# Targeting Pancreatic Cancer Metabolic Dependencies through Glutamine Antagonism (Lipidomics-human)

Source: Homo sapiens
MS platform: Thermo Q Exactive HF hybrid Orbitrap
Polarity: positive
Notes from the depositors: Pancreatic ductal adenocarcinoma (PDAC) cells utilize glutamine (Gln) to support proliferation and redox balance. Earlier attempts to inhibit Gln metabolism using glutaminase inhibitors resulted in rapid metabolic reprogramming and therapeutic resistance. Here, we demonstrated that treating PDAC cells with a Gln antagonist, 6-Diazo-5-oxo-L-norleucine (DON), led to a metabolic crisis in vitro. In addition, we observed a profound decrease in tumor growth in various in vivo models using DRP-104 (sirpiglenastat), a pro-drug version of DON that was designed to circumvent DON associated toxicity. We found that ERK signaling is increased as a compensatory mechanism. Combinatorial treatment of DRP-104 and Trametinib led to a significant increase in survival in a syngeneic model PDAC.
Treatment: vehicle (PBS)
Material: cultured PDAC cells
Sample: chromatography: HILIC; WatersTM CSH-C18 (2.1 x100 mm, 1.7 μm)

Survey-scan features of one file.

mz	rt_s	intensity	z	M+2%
154.0864	414	2.4e4	-	-
232.1179	414	2.4e4	-	-
121.4976	414	2.3e4	-	-
786.5990	414	2.2e4	-	-
229.0819	414	2.2e4	-	-
77.7552	414	2.1e4	-	-
758.5680	414	2.1e4	-	-
86.9583	414	2.0e4	-	-
158.0899	415	1.4e5	-	-
121.4619	415	1.4e5	-	-
220.0769	415	1.0e5	-	-
114.0729	415	9.1e4	-	-
198.0954	415	8.8e4	-	-
77.7275	415	8.7e4	-	-
121.4857	415	8.3e4	-	-
119.0734	415	8.2e4	-	-
379.1383	415	6.8e4	-	-
132.0526	415	6.0e4	-	-
199.1163	415	5.5e4	-	-
270.1081	415	5.5e4	-	-
92.0581	415	4.9e4	-	-
77.7385	415	4.6e4	-	-
77.7670	415	4.6e4	-	-
486.1232	415	4.5e4	-	-
77.7165	415	4.1e4	-	-
244.0632	415	4.0e4	-	-
121.5184	415	3.6e4	-	-
77.7722	415	3.5e4	-	-
121.4946	415	3.5e4	-	-
120.1123	415	2.7e4	-	-
77.7449	415	2.5e4	-	-
77.7960	415	2.4e4	-	-
279.1009	415	2.4e4	-	-
77.7264	415	2.2e4	-	-
383.2167	415	2.2e4	-	-
315.3000	415	2.2e4	-	-
121.4371	415	2.1e4	-	-
100.0937	415	2.0e4	-	-
129.0776	416	1.6e5	-	-
245.0593	416	1.4e5	-	-
